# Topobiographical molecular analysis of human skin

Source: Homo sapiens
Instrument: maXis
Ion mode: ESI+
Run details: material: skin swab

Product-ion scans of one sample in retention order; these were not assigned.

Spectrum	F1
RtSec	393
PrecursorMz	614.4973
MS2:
597.458 100
133.084 70
598.462 57
115.054 48
209.047 46
221.138 41
336.103 40
443.304 40
113.128 38
265.160 38
476.122 38
531.251 37
552.292 35
145.100 33
307.148 33
314.861 33
607.914 33
177.119 32
219.140 32
298.736 32
419.244 32
465.068 32
491.281 32
537.317 32
612.907 30
415.258 29
377.209 27
612.466 27

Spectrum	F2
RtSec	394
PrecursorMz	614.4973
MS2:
597.454 100
133.088 83
415.249 65
598.459 51
315.286 49
117.089 47
612.472 45
173.154 41
441.848 39
231.193 36
174.154 35
612.018 33
111.117 32
453.217 32
190.116 31
273.181 31
369.134 31
177.140 29
243.158 29
141.114 28
227.235 28
271.262 28
290.239 28
311.251 28
316.285 28
351.180 28
389.374 28
494.278 28

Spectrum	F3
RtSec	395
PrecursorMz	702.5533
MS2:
685.504 100
221.135 90
184.073 78
365.134 49
115.110 42
117.088 41
175.132 40
245.138 39
173.153 38
503.297 35
177.112 33
686.517 32
353.284 29
454.682 29
174.163 28
614.465 28
177.135 25
687.627 25
700.449 25
264.837 24
292.229 24
455.895 24
657.319 24
152.057 23
442.229 23
115.069 22
155.841 22
291.215 22

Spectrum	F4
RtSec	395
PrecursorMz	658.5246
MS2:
641.482 100
561.397 51
459.286 36
183.112 34
371.219 31
133.091 30
189.045 30
432.177 30
137.097 29
221.140 29
173.130 28
307.207 28
103.986 26
214.841 26
243.153 26
260.054 26
261.216 26
359.243 26
461.371 26
155.085 25
265.162 25
454.352 25
642.483 25
643.553 25
124.076 24
177.114 24
279.204 24
461.166 24

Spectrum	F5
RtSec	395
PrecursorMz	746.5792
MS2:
173.153 100
115.110 47
175.131 41
214.155 41
241.199 40
729.533 36
233.173 34
301.219 33
243.173 31
231.196 25
301.712 25
481.361 24
272.705 21
407.295 21
541.403 21
744.380 21
272.186 20
413.236 20
435.755 19
173.117 19
348.270 19
366.305 19
460.564 19
681.365 19
370.235 18
503.336 18
116.084 17
212.177 17

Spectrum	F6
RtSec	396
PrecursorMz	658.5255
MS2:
641.481 100
133.087 57
177.109 53
642.488 53
221.137 39
561.388 27
481.298 25
597.457 25
264.193 24
271.264 23
270.833 22
459.285 22
554.719 22
570.360 22
146.096 21
346.198 21
470.335 21
560.705 21
243.155 20
311.295 20
322.095 20
380.333 20
639.477 20
166.093 19
266.165 19
397.248 19
482.374 19
495.308 19

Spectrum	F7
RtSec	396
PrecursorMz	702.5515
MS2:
184.076 100
685.501 76
117.092 42
686.503 37
687.511 37
171.117 34
230.156 33
606.426 30
173.155 29
175.132 28
271.157 28
355.290 28
375.953 28
677.126 28
332.077 27
605.427 27
133.087 25
177.114 25
208.136 25
239.133 25
309.200 25
352.205 25
371.223 25
427.207 25
685.593 25
245.144 24
255.124 24
274.210 24

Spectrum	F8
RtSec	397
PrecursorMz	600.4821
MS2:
583.444 100
173.153 90
177.110 59
115.111 50
584.449 48
133.084 44
257.247 42
174.158 33
415.248 32
175.132 30
231.196 27
597.453 26
265.162 23
598.448 23
221.138 22
188.103 21
167.104 20
472.307 20
539.409 20
585.450 20
151.112 19
210.120 19
337.107 19
502.810 19
107.085 19
203.113 19
301.273 19
307.200 19

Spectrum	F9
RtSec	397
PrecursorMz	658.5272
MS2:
641.488 100
642.493 63
271.263 43
512.269 38
315.285 36
643.496 33
177.117 32
267.136 29
275.192 27
313.198 25
524.158 25
184.203 24
189.135 24
107.085 23
535.420 23
615.930 23
221.134 22
233.051 22
265.166 22
295.081 22
627.390 22
309.190 21
321.200 21
385.266 21
439.315 21
545.171 21
553.413 21
655.426 21

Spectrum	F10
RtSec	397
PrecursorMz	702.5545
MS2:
184.071 100
686.518 88
685.514 62
133.085 59
117.092 51
587.401 51
177.112 46
606.423 46
360.937 40
504.307 40
131.084 38
259.131 38
605.418 38
329.082 37
233.082 35
253.175 35
699.479 35
175.131 34
465.222 34
577.385 34
123.119 32
161.118 32
527.294 32
607.433 32
113.132 31
115.073 31
189.161 31
316.292 31

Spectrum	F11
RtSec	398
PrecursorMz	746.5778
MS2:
173.153 100
115.112 66
231.195 43
214.153 38
269.717 37
270.221 35
649.460 31
233.172 30
241.197 25
232.188 25
272.192 24
185.133 23
729.529 22
175.132 21
234.179 20
327.763 20
730.530 19
290.247 18
299.238 16
272.701 16
134.090 15
186.132 15
407.305 15
642.524 15
298.738 15
371.234 15
159.139 14
117.089 13

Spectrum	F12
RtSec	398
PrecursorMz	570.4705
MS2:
553.430 100
133.085 40
371.225 40
554.433 21
372.229 19
555.438 12
221.134 11
567.378 11
568.565 11
384.915 11
267.171 9
82.885 9
302.203 9
441.681 9
494.326 9
117.091 8
146.091 8
178.113 8
289.158 8
311.296 8
294.220 8
315.291 8
474.141 8
175.087 8
199.011 8
373.229 8
385.715 8
537.005 8

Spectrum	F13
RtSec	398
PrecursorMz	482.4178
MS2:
465.379 100
283.172 49
466.382 20
177.111 18
183.216 18
133.084 16
221.134 12
262.132 11
193.815 10
450.782 10
251.160 10
265.162 10
384.244 10
151.075 9
285.276 9
317.707 9
285.132 8
315.287 8
117.091 8
233.154 8
402.771 8
428.267 8
450.295 8
457.905 8
284.179 7
338.864 7
370.323 7
421.359 7

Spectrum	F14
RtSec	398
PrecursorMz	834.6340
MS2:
817.586 100
243.177 91
173.150 76
818.589 70
214.154 63
115.110 61
272.262 54
327.761 54
359.239 54
599.102 54
735.505 54
312.158 52
330.239 52
392.007 52
241.213 50
343.215 50
105.070 48
219.125 48
313.209 48
181.198 46
272.196 46
333.193 46
349.297 46
427.301 46
523.289 46
550.559 46
724.734 46
784.777 46

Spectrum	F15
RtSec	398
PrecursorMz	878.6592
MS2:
147.114 100
133.083 96
125.130 85
579.450 85
153.091 82
301.916 78
109.104 74
315.998 74
316.228 74
345.163 74
424.310 74
443.161 74
495.250 74
662.416 74
441.263 70
569.330 70
658.885 70
690.310 70
813.438 70
843.610 63
862.625 63
861.598 59

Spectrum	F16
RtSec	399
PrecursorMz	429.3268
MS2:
234.130 100
281.965 100
340.271 100
413.285 100
177.112 96
153.081 92
199.126 92
232.130 88
318.204 88
145.093 84
200.157 84
209.003 84
151.114 80
301.215 80
253.222 76
256.915 76
329.189 76
329.679 76
370.277 76
374.247 76
375.210 76
410.353 76
356.209 72
271.158 60

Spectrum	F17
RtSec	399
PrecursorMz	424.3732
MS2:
407.334 100
239.149 34
133.085 29
408.340 24
257.249 21
213.220 17
240.148 17
318.200 13
177.111 13
169.191 13
301.270 11
409.344 10
319.275 8
258.252 8
363.310 7
175.090 6
135.098 6
363.370 6
296.866 6
339.219 6
154.131 5
386.789 5
111.113 5
170.200 5
221.141 5
232.039 5
279.264 5
318.690 5

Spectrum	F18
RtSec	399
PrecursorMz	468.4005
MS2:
451.358 100
133.085 38
452.370 35
283.174 34
177.111 28
362.220 23
257.249 17
213.222 14
265.165 13
169.199 12
284.178 11
364.314 11
134.089 10
178.113 9
370.736 8
371.226 8
243.150 8
287.170 8
440.328 8
290.227 8
155.095 7
407.353 7
453.326 7
125.133 7
141.119 7
199.118 7
208.133 7
283.263 7

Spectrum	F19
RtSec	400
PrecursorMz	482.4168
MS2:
465.376 100
283.174 66
466.383 37
111.113 18
315.283 17
195.125 16
133.086 15
177.112 13
134.092 11
196.127 11
423.328 11
142.088 10
284.174 10
317.686 10
384.228 10
385.246 10
216.850 9
471.297 9
189.045 8
196.049 8
199.126 8
316.313 8
341.174 8
380.206 8
450.803 8
479.237 8
141.114 8
221.134 8

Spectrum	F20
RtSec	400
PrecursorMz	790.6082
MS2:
774.570 100
184.070 74
773.565 64
177.112 60
271.121 50
787.589 47
91.057 45
224.169 45
397.248 45
648.156 45
597.857 43
117.098 41
133.083 41
299.141 41
605.235 41
265.164 40
327.110 40
276.100 38
713.639 38
268.176 36
570.341 36
757.521 36
764.129 36
101.063 33
162.107 33
267.167 33
629.638 33
729.022 33

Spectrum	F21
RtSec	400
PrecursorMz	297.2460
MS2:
257.248 100
258.244 28
239.239 25
275.255 20
169.123 14
191.150 14
247.966 13
167.140 13
205.192 13
123.121 12
263.076 12
169.105 12
109.102 11
128.149 11
155.105 11
253.244 11
253.904 11
258.163 11
97.968 11
137.130 11
154.017 11
251.939 11
261.084 11
111.122 10
125.133 10
251.233 10
260.166 10
260.933 10

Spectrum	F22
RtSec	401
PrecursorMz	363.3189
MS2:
164.075 100
106.034 88
105.031 55
133.083 55
127.006 52
178.110 52
345.251 52
257.256 50
264.155 48
321.204 48
195.124 40

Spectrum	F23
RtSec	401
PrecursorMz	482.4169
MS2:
465.379 100
283.174 71
466.377 36
265.163 20
221.137 14
271.270 10
143.102 10
177.111 10
421.347 10
133.084 10
349.256 10
465.324 10
146.098 9
246.229 9
287.268 9
289.682 9
91.057 9
195.121 9
460.150 8
119.085 8
155.095 8
89.063 8
196.127 8
248.878 8
284.171 8
285.182 8
285.285 8
333.996 8

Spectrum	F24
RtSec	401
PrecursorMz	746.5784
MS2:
173.153 100
231.195 74
185.133 65
729.537 63
175.131 35
233.174 34
214.156 34
269.722 26
115.113 25
117.091 23
243.176 22
289.236 22
298.735 20
328.262 20
405.320 18
347.272 18
730.540 18
133.085 17
265.164 17
547.326 17
463.370 16
731.530 15
115.074 15
177.110 15
221.140 15
234.175 15
301.214 15
482.370 13

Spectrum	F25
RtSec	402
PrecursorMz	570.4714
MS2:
553.426 100
554.435 45
371.227 37
177.113 20
372.232 18
183.210 17
533.921 15
197.098 14
414.203 13
120.087 13
204.174 13
269.236 13
568.093 12
145.102 12
244.211 12
113.062 11
133.083 11
151.022 11
353.217 11
361.032 11
538.857 11
111.117 11
271.269 11
471.193 11
101.093 10
113.138 10
137.100 10
265.083 10

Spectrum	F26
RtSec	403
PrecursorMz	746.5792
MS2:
233.175 100
231.197 64
243.176 58
117.090 52
729.537 52
173.152 51
115.112 49
175.131 43
185.131 34
289.236 33
347.277 29
234.174 25
115.077 25
482.369 23
298.741 23
214.156 22
174.156 21
348.294 21
308.243 18
315.175 18
547.325 18
727.491 18
259.186 17
730.552 17
131.066 16
197.122 16
241.068 16
291.213 16

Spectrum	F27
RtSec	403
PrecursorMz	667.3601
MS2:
365.135 100
325.198 40
664.470 39
665.470 23
663.463 18
366.136 14
326.200 10
227.086 8
221.134 8
479.263 7
131.082 7
503.331 6
98.072 6
190.118 6
244.177 6
283.074 6
569.358 6
665.312 6
347.301 5
362.302 5
553.049 5
615.653 5
177.111 5
245.141 5
367.200 5
569.747 5
327.199 4
367.145 4

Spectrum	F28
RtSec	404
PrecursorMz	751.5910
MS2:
173.154 100
115.112 71
117.089 60
743.559 54
748.576 47
231.195 42
743.065 42
233.174 37
744.066 37
429.286 36
234.176 34
269.728 32
389.245 32
174.152 30
748.040 30
157.124 29
160.157 27
185.072 25
195.071 25
196.083 25
312.252 25
424.323 25
584.323 25
749.619 25
245.144 24
347.267 24
747.563 24
748.842 24

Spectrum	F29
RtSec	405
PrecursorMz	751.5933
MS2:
173.154 100
115.111 87
117.090 87
175.132 87
743.051 69
116.118 60
231.197 56
743.557 42
233.170 40
744.068 38
667.553 37
737.525 37
371.233 36
748.410 36
749.457 36
278.126 35
747.566 35
145.121 33
299.166 33
273.196 32
561.404 32
734.093 32
735.488 32
290.732 31
377.188 31
137.137 29

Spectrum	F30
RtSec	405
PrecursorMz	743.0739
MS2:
173.154 100
231.195 72
115.111 63
385.802 37
327.758 37
117.091 32
233.173 29
269.717 29
388.276 27
159.135 26
270.216 26
298.740 25
356.781 25
177.110 25
429.284 24
480.385 23
175.131 21
407.300 21
443.844 21
299.247 19
357.294 19
133.083 18
291.211 17
704.945 17
301.712 17
314.050 17
566.544 17
589.950 17

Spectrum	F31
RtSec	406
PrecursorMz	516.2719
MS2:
177.091 100
105.033 22
377.193 19
178.096 11
123.044 6
378.200 6
111.043 5

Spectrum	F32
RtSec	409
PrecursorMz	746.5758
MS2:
173.152 100
231.194 66
214.153 49
115.111 43
117.090 39
233.174 33
185.132 30
174.156 26
241.203 26
405.322 25
243.175 23
270.222 23
289.236 23
175.132 22
298.736 19
272.197 18
290.238 18
133.086 18
250.206 18
269.717 17
115.076 16
729.533 16
487.328 15
743.058 15
308.245 14
309.192 14
523.380 14
234.177 13

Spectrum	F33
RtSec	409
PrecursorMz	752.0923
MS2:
173.154 100
117.091 96
233.174 91
115.111 71
743.561 28
231.192 26
750.553 25
743.053 23
188.166 21
232.199 20
327.761 20
356.775 19
428.506 19
270.225 18
415.328 18
705.551 18
749.498 18
750.369 18
185.132 18
423.827 17
444.086 17
717.553 17
747.567 17
749.933 17
151.107 16
175.131 16

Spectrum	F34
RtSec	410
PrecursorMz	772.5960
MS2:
215.167 100
755.549 81
216.166 60
338.224 51
344.955 49
756.567 49
379.206 47
633.494 47
712.152 47
388.241 45
597.390 45
175.133 43
227.119 43
288.161 43
303.050 43
390.159 43
448.521 43
754.546 43
133.081 41
695.013 41
311.220 40
315.881 40
411.246 40
437.232 40
627.668 40
697.515 40
707.474 40
157.124 38

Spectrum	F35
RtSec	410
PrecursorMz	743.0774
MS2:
173.154 100
231.195 85
115.111 67
233.175 43
289.234 43
117.091 38
385.800 27
269.720 27
298.737 25
357.285 23
328.259 23
301.216 22
270.219 21
347.274 19
388.781 18
407.299 18
174.156 17
291.217 17
175.131 16
360.782 16
735.046 14
429.269 14
427.299 13
337.269 12
377.276 12
330.246 11
359.258 11
426.311 11

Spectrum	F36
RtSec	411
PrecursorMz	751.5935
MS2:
173.153 100
115.111 56
231.192 48
117.090 38
175.132 31
743.061 27
743.977 18
214.158 16
405.318 16
174.157 15
232.200 14
461.319 13
744.058 13
203.169 12
157.124 12
349.196 12
365.131 12
545.356 12
745.539 11

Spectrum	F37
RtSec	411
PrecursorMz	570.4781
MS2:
553.428 100
371.224 52
554.436 47
133.084 26
177.111 18
221.136 17
315.286 16
183.211 14
283.172 11
509.413 10
372.225 8
462.297 8
568.300 8
265.163 8
464.789 8
567.268 8
175.090 8
239.148 7
555.427 7
131.084 7
552.296 7
553.291 7
107.070 7
264.212 7
374.120 7
379.752 7
403.341 7
557.372 7

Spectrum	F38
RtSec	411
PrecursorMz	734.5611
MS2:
173.152 100
184.072 52
291.216 39
233.171 35
175.133 34
231.193 33
115.111 30
290.237 30
117.091 27
174.155 20
289.236 17
407.299 16
347.279 14
408.300 13
357.771 13
648.471 13
101.096 12
349.256 12
714.153 11
728.495 11
232.198 10
599.427 10
448.277 10
99.077 9
157.124 9
173.190 9
415.291 9
220.068 9

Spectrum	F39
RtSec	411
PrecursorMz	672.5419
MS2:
173.153 100
231.196 64
655.500 43
115.113 34
289.235 33
221.141 25
174.158 23
141.111 16
175.113 16
291.221 16
315.193 16
656.495 16
146.089 15
107.085 14
199.126 14
652.444 14
177.119 14
210.114 14
243.153 14
337.069 14
356.903 14
402.230 14
207.108 13
222.134 13
285.195 13
346.138 13
418.234 13
511.221 13

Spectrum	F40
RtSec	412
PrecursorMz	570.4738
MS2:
553.430 100
371.227 34
554.436 33
133.084 19
177.111 15
265.163 15
372.234 11
221.138 10
327.203 10
421.341 10
328.197 9
134.090 9
315.289 9
568.576 9
271.261 8
309.198 7
183.211 7
279.832 7
214.156 7
229.149 7
353.221 7
303.105 6
388.656 6
161.114 6
325.200 6
509.400 6
344.147 6
450.950 6

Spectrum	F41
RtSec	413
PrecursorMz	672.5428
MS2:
173.153 100
231.194 90
655.498 55
289.234 41
174.156 36
115.113 33
233.171 30
175.129 23
657.506 19
232.200 17
189.149 16
290.238 14
335.196 13
407.301 13
411.250 13
347.278 12
404.836 12
656.510 12
153.095 12
284.142 11
353.228 11
166.093 11
210.117 11
325.799 11
168.105 10
402.210 10
542.884 10
285.202 10

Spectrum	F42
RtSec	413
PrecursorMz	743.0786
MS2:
173.153 100
231.194 65
115.111 61
233.174 38
175.133 27
298.739 24
291.211 21
289.237 20
269.720 19
327.760 19
189.149 18
174.157 17
232.197 16
417.298 16
328.268 14
243.173 14
301.214 14
330.244 13
443.845 13
463.354 13
367.266 12
331.247 12
356.783 12
385.797 11
394.806 11
734.545 11
308.242 10
309.229 10

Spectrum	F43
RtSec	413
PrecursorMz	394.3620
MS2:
195.122 100
377.325 42
196.123 24
177.112 16
378.327 13
133.083 11
151.092 7
117.071 7
392.731 7
113.130 6
89.061 6
172.114 6
201.162 6
145.985 6
152.096 6
271.271 6
308.092 6
313.296 6
347.293 6
369.864 6
392.303 6

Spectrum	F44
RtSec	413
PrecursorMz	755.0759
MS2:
752.076 100
751.572 83
752.576 75
173.152 25
753.073 17
115.112 15
751.513 10
117.091 10
753.574 8
184.072 7
231.193 6
753.513 6
743.051 6
751.954 5
743.557 5
369.261 5
329.231 5
744.064 4
176.146 4
217.180 4
234.185 4

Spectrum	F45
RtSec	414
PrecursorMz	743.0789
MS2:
231.194 100
173.152 80
298.744 43
115.111 40
175.131 35
117.090 34
174.156 29
233.174 29
327.759 29
291.220 25
356.784 25
385.809 24
328.261 23
133.085 22
561.387 19
232.197 18
386.307 17
243.180 17
289.237 17
330.237 17
269.717 16
429.278 15
734.543 15
330.746 15
407.298 15
443.847 14
115.075 14
405.324 14

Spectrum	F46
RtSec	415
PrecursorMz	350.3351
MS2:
151.095 100
333.301 19
133.086 14
120.087 11
348.257 11
119.085 10
113.132 8
100.971 7
137.132 7
153.100 7
241.166 7
152.097 7
286.059 7
109.098 6
331.193 6
98.986 6
265.166 6
338.696 6
334.302 5

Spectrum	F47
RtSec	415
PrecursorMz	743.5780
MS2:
173.153 100
289.237 58
231.193 38
269.717 38
115.111 37
117.089 33
233.173 33
356.782 29
298.737 27
301.225 24
385.802 24
735.044 23
327.762 20
299.239 18
568.931 18
291.217 17
241.202 17
272.193 16
414.819 16
175.130 15
159.138 14
249.198 14
243.178 14
330.236 13
101.096 13
388.278 13
443.838 13
347.283 12

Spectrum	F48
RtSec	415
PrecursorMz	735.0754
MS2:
231.195 100
173.152 91
174.156 51
117.091 51
175.131 40
291.215 39
184.075 39
232.200 36
115.110 26
115.073 23
581.426 21
233.173 21
347.283 19
465.341 18
160.139 17
290.232 17
405.316 16
733.504 16
715.516 15
251.184 14
407.295 13
523.369 11
733.545 11
378.788 11
217.111 10
233.209 10
235.205 10
582.429 10

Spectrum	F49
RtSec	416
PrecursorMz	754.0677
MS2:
752.075 100
751.573 90
173.152 15
115.112 7
117.091 7
743.055 6

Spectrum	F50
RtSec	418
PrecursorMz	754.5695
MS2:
751.575 100
752.075 79
752.576 40
173.153 6
117.091 4

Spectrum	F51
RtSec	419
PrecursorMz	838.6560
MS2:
115.109 100
173.152 87
387.270 53
485.341 50
835.507 50
102.067 43
482.385 43
117.089 39
834.519 38
298.736 36
366.157 36
836.684 35
214.159 33
283.265 33
294.183 32
399.223 32
414.830 32
523.807 32
760.933 32
159.144 31
174.154 31
231.194 31
430.104 29
550.144 29
554.920 29
623.914 29
757.526 29
185.132 28
